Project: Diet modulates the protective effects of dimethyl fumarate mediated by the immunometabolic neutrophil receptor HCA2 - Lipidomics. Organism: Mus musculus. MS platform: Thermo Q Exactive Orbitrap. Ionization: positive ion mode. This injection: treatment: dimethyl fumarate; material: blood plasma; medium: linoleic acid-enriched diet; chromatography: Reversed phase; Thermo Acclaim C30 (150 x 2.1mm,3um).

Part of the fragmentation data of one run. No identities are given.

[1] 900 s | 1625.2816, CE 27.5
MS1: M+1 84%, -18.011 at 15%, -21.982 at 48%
835.673 287
812.623 186
809.655 284
778.603 158
777.603 287
776.598 547
752.592 149
751.586 228
750.581 541
655.565 150
654.612 237
653.612 400
652.603 999
629.552 182
628.596 153
627.591 378
626.587 852
146.982 404

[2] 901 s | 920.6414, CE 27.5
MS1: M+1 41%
885.504 221
835.671 227
776.590 666
652.600 999
346.921 203
241.925 198
146.982 555
91.955 388
91.950 875
86.097 239
68.892 190

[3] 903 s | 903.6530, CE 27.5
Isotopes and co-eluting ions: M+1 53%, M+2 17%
835.667 101
776.596 546
652.603 999
612.606 36
184.074 47
146.982 141
91.950 53
86.097 210

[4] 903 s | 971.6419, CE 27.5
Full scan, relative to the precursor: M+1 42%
954.072 68
835.673 120
776.593 608
726.022 82
696.893 82
652.601 999
548.970 68
325.842 77
146.982 127
115.995 61
115.899 64
110.040 65
91.951 271
86.097 187
69.089 57

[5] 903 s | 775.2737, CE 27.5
338.693 20
241.093 38
240.096 46
239.096 88
227.042 27
225.044 45
221.085 23
185.077 63
184.074 999
167.056 30
91.951 146
86.097 49

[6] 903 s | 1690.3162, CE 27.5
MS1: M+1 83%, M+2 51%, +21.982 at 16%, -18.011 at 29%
1373.747 228
970.109 234
935.859 220
848.427 225
835.672 373
809.660 408
776.592 798
750.580 727
652.604 999
626.591 750
558.217 208
475.576 193
388.394 171
357.023 167
138.768 127

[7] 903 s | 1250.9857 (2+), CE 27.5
836.678 212
835.671 366
810.660 429
809.649 604
777.600 349
776.599 427
759.897 98
751.586 463
750.579 908
653.605 229
652.601 545
627.586 430
626.587 999
614.591 117
571.956 99
531.660 88
433.747 92
261.986 81

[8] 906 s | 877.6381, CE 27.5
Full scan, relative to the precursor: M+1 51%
809.655 152
750.580 714
626.587 999
185.078 23
184.074 117
146.982 168
91.950 71
86.097 251

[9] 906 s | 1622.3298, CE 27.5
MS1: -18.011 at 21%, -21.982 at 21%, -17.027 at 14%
1597.191 71
1397.675 61
1387.628 72
1081.488 53
835.669 232
809.654 273
776.596 636
752.595 51
751.577 105
750.580 610
652.603 850
632.869 55
629.556 66
627.586 129
626.587 999
380.930 51
184.075 50
146.982 199

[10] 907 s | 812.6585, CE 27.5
753.549 96
629.540 293
628.595 45
627.589 41
607.567 213
469.268 29
188.009 27
184.074 818
146.982 999
97.102 29
95.086 39
91.950 32
86.097 329
85.101 38
83.086 22
81.070 22
71.086 38
57.070 36

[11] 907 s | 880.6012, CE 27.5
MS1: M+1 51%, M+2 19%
812.615 283
791.211 66
753.543 384
699.946 75
629.548 500
607.564 263
593.026 72
469.266 89
433.246 67
402.472 76
362.227 67
338.157 65
309.285 68
184.074 336
146.982 999
91.955 130
91.949 351
86.097 367

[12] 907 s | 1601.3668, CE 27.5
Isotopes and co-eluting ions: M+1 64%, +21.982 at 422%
1484.882 67
951.677 64
798.184 48
776.566 55
752.589 90
751.582 54
750.584 77
667.395 48
628.595 70
627.591 116
626.590 130
480.461 43
292.567 40
218.828 39
218.748 40
185.077 53
184.074 999
146.982 74

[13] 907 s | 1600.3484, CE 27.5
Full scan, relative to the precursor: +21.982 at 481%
1273.037 62
953.152 71
810.662 71
809.646 92
751.591 194
750.582 213
738.137 58
627.591 208
626.586 302
518.115 57
424.967 46
406.997 55
261.135 40
199.924 42
184.074 999
146.982 99
125.000 53

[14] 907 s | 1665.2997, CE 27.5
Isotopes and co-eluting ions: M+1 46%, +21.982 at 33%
1288.489 377
809.656 525
751.589 562
750.582 774
627.596 370
626.587 999
330.389 241
328.839 226
328.093 250
270.437 219
249.022 227
213.166 186
161.529 153
121.966 143

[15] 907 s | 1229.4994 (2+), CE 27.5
1038.337 364
835.674 363
809.654 583
777.608 356
776.604 791
750.582 752
653.606 361
652.598 999
626.588 651
440.040 233
340.181 211

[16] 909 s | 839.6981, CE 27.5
780.560 59
656.568 265
655.562 31
634.586 127
184.074 999
147.986 29
146.982 619
97.102 21
95.086 23
91.949 24
87.100 21
86.097 199

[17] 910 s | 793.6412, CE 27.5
615.629 43
613.613 26
283.283 58
282.280 89
265.273 590
264.269 999
253.273 63
252.269 109
184.074 64

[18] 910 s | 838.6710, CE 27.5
779.557 96
655.564 370
633.584 208
467.252 27
188.009 24
184.074 63
146.982 999
97.102 22
95.086 35
86.097 302
81.070 28

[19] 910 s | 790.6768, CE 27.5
186.078 22
185.077 33
184.074 999
86.097 36

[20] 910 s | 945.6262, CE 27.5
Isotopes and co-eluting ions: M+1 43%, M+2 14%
833.660 119
809.646 243
750.579 692
626.586 999
534.689 81
372.353 67
277.259 64
182.209 80
146.983 178
126.108 76
117.145 70
91.955 123
91.950 291
86.097 219

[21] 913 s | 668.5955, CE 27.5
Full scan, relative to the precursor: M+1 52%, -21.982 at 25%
668.598 999
539.123 18
504.416 19
463.081 17
359.113 17
348.695 19
312.274 18
228.737 18
121.072 17
91.954 30
91.949 28
56.914 14

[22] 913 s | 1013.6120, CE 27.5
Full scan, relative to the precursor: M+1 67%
835.479 155
809.646 412
750.579 969
654.554 188
626.588 999
202.076 143
112.947 134
98.029 118
91.955 287
91.949 378
86.097 172

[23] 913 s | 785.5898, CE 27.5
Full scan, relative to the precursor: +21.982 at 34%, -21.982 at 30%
645.516 38
514.917 45
439.234 37
299.923 35
277.220 37
240.012 35
198.003 42
185.077 101
184.074 999
141.123 36
91.952 176
86.097 41
83.086 65
71.086 44
65.905 30
65.886 27

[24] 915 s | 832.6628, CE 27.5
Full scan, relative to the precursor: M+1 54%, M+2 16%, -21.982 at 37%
832.666 999
785.523 5
670.607 6
652.604 6
638.001 6
436.534 6
297.067 6
91.951 19

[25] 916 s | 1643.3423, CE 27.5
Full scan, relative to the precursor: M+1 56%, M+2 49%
833.669 759
832.666 999

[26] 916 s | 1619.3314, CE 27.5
1507.291 68
1436.358 62
1308.855 57
832.674 79
810.662 131
809.652 267
792.672 60
751.585 565
750.578 771
627.593 633
626.587 999
612.614 61
532.781 52
404.874 44
397.549 48
367.822 44
264.269 494
146.982 184

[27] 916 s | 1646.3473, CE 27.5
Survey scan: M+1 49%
836.674 162
835.675 371
834.672 397
833.674 296
832.670 247
777.599 372
776.599 603
653.607 616
652.602 999
484.088 77
346.675 81
297.623 67
254.259 75
243.615 65
203.808 65
163.292 48
146.982 99
125.148 42

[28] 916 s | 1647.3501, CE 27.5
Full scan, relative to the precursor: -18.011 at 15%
836.669 334
835.673 358
834.681 311
833.669 247
778.601 335
777.603 653
776.605 452
654.612 526
653.605 999
652.603 827
593.644 229
475.557 221
172.640 136
150.356 147
146.981 157
139.035 109
115.007 119

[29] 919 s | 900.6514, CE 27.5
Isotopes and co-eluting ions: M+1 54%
832.666 999
764.875 152
571.961 130
220.022 119
146.981 116
142.143 102
138.165 103
91.954 211
91.949 220

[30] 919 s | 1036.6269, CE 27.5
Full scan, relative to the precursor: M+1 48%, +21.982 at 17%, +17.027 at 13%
832.666 999
450.301 127
358.996 166
334.266 136
173.071 116
160.027 142
91.994 112
91.952 143
81.894 102
73.897 104

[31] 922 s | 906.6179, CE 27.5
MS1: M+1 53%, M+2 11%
838.627 301
779.550 287
655.569 637
633.579 304
424.178 80
309.279 86
271.193 97
146.982 999
134.173 73
110.006 80
91.953 382
86.097 204
66.908 67

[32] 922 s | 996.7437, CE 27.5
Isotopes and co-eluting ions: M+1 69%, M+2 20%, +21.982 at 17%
802.559 401
637.555 999
361.273 371
219.175 536
105.927 322
91.955 695
91.949 854
85.102 502
71.086 679

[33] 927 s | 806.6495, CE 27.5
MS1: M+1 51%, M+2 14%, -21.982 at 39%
806.650 999
787.635 5
420.326 5
387.291 11
281.688 5
184.074 21
91.951 19
81.070 6

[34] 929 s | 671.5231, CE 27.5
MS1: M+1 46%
671.524 999
615.453 145
557.351 123
468.666 96
442.463 99
293.203 105
277.236 109
232.844 104
124.116 87
102.858 80
91.954 271
91.948 159

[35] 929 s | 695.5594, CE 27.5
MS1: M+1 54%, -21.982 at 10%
695.560 999
499.672 60
490.083 65
382.273 64
298.184 60
240.730 52
120.092 54
91.953 136

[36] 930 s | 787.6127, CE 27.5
184.074 999
86.097 37

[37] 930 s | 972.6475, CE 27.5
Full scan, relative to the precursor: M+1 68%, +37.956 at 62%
777.601 696
653.606 999
652.604 141
236.796 122
143.189 117
132.967 119
91.951 485
86.097 201

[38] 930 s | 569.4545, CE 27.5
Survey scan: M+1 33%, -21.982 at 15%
569.456 999
544.639 147
513.393 329
512.378 159
433.134 168
143.158 149
91.952 509

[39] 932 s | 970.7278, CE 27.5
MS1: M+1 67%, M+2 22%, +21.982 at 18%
761.679 351
605.575 254
392.292 483
361.275 999
295.305 247
219.175 562
91.954 842

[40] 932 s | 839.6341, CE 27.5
780.605 188
779.604 49
656.632 411
655.617 129
439.179 49
398.941 42
358.922 50
283.164 44
274.120 42
222.015 51
184.074 999
173.816 40
146.982 725
91.954 100
91.948 72
91.122 41
86.097 333
66.016 36

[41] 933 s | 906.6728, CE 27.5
838.663 297
779.617 594
692.907 128
655.611 682
429.089 422
359.029 999
355.071 684
299.062 491
285.010 201
239.095 630
225.043 400
167.056 487
146.982 629
114.074 182
91.952 532
91.058 392
86.097 379
73.047 162

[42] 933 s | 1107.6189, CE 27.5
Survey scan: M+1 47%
835.663 238
776.592 999
652.602 952
333.740 151
285.248 175
247.794 152
91.951 599

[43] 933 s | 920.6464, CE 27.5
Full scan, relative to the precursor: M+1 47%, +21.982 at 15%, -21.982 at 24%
776.593 389
658.048 287
652.598 999
637.801 321
559.759 354
473.504 299
348.120 314
322.219 324
248.142 316
228.199 317
184.075 608
91.955 430
91.950 556
86.097 447

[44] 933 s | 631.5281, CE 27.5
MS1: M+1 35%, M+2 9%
631.529 999
504.173 279
341.926 249
264.268 285
226.117 279
134.011 251
108.132 232
91.954 435
91.948 461
67.975 198

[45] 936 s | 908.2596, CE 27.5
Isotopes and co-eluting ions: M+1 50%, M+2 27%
798.926 310
360.030 450
359.028 443
357.070 377
293.257 263
254.977 249
167.057 376
146.982 350
122.990 238
91.951 999
91.058 267

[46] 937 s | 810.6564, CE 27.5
751.582 46
627.604 142
605.552 35
440.420 28
264.270 28
184.074 999
146.982 227
125.000 28
91.953 43
86.097 152
57.070 22

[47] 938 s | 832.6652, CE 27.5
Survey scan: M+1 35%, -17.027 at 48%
832.669 935
573.167 85
323.363 84
184.074 999
146.983 102
145.939 69
143.910 70
91.952 624
86.097 130
83.882 73
82.931 85

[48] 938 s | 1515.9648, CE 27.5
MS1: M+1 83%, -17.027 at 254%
1480.848 132
1378.529 158
951.987 119
707.891 144
681.049 129
646.651 217
506.156 134
402.572 120
290.087 202
282.280 139
264.270 441
204.088 999
186.077 322
155.240 103
144.066 142
138.056 201
126.055 164
123.779 101

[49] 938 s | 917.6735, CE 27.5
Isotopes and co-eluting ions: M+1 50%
903.334 311
847.472 282
790.603 682
779.432 320
776.596 370
666.615 999
652.599 562
457.882 264
228.940 253
146.983 493
145.825 239
91.955 436
91.949 854
86.097 440

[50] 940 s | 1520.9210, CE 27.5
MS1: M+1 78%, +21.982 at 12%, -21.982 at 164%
1213.832 999
1010.740 52
921.710 55
904.962 49
683.656 47
513.561 58
474.982 43
142.946 44
142.934 39
134.870 55
128.634 45
106.956 38
106.888 40

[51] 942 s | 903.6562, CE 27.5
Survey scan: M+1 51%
835.658 90
776.594 396
739.922 55
657.905 49
652.601 999
648.088 47
184.074 107
167.791 40
146.983 85
91.951 164
86.097 186

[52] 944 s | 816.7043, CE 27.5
185.077 70
184.074 999
86.097 40

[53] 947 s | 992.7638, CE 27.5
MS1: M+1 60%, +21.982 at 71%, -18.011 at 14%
650.646 999
561.114 133
318.301 163
300.291 335
282.280 281
265.256 127
264.269 210
218.273 117
177.201 101
91.954 349
80.888 93

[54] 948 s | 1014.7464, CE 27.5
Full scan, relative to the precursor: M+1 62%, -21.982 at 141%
1014.743 999
785.588 70
655.822 69
621.945 67
457.092 65
306.110 62
116.921 54
96.109 57
91.954 136
91.948 136
89.060 62
80.920 54

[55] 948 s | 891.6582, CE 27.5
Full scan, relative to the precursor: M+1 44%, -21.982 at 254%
764.597 848
727.224 227
640.601 999
608.043 180
299.819 159
292.282 174
279.311 171
262.952 163
146.982 437
102.991 142
91.951 525
86.096 352
79.957 139

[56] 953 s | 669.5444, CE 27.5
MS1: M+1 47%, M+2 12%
669.545 999
630.342 120
295.715 112
135.120 109
91.949 272

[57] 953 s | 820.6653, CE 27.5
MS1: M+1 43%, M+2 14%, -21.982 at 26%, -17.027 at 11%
820.667 999
518.739 61
313.338 52
257.959 62
184.074 353
96.984 49
91.954 157
91.948 70
60.061 37

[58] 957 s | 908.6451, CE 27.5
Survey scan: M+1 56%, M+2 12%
823.662 162
764.595 715
640.604 999
603.913 77
243.187 74
177.010 73
146.982 192
146.111 84
91.954 222
91.948 162
86.097 278
80.011 66
78.960 66

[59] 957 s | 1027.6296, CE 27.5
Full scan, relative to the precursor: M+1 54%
823.672 485
764.597 998
640.602 999
534.026 64
325.727 60
169.079 44
165.097 45
155.803 48
146.983 144
93.113 52
91.950 269
86.097 213

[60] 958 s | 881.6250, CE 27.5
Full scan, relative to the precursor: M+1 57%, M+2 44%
823.663 136
764.594 558
733.104 84
723.964 79
715.866 79
697.425 93
688.341 92
640.601 999
334.394 83
302.024 83
279.905 73
258.235 90
184.075 273
146.983 213
143.859 81
106.010 72
91.953 311
86.097 194

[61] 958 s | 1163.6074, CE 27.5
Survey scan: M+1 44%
823.668 928
794.127 132
764.595 999
690.611 160
640.601 802
628.216 141
138.016 108
91.949 462
86.097 237

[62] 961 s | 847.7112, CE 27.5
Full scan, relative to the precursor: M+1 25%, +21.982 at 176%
667.640 471
370.398 121
300.062 151
299.062 297
282.280 323
264.270 155
240.097 305
239.095 999
231.993 123
225.044 491
221.084 174
184.074 440
167.056 339
149.044 204
91.951 455
75.049 111
66.904 115
60.045 148

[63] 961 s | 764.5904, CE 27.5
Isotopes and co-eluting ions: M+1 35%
640.601 999
257.823 125
215.854 120
146.983 362
91.949 475

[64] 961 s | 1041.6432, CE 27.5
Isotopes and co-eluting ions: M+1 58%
823.660 475
764.596 909
640.602 999
300.136 156
289.033 136
91.953 542
86.097 272

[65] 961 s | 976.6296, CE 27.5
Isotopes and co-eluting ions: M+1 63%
823.659 352
764.589 654
640.602 972
407.751 217
282.246 215
140.998 227
91.950 999

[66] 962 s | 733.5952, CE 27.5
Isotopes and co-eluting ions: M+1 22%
733.593 851
528.651 404
248.810 355
184.074 734
152.945 330
91.953 999
91.948 642
91.101 309
71.085 298

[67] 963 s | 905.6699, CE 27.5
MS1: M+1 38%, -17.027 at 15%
823.666 156
764.595 536
708.826 115
654.607 133
640.604 999
481.923 99
399.978 106
293.841 97
184.074 582
146.982 191
133.085 97
91.954 207
91.948 120
86.097 378

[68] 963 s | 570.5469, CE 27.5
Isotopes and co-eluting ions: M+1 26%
570.545 999
387.004 358
370.445 333
224.104 372
123.117 340
109.101 497
95.086 594
91.954 378
91.949 652
85.102 350
83.086 413
81.070 383
71.086 758
69.070 650
67.055 421
57.070 655
53.993 284

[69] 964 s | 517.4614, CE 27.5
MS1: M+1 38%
517.462 999
499.513 60
205.159 65
91.951 152
52.939 38

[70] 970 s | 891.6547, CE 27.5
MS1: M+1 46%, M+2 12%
823.669 171
779.720 31
764.595 650
640.602 999
613.819 31
581.765 31
566.163 29
443.444 29
442.180 28
387.336 27
221.174 28
146.982 195
128.043 30
91.954 88
91.948 52
91.088 26
86.097 294
84.955 32

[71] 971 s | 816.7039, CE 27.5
185.078 65
184.074 999
91.951 51
86.097 41

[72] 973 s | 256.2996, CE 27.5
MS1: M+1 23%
256.301 999
91.954 7

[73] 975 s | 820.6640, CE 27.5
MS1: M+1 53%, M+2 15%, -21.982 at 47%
820.666 999
658.615 8
640.603 6
364.964 5
184.075 16
183.068 6
91.952 17

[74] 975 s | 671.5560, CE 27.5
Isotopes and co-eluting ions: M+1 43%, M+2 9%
671.559 999
392.305 44
339.293 45
249.841 33
223.098 35
112.989 37
101.112 36
91.949 127
70.086 34
67.938 32
55.052 30
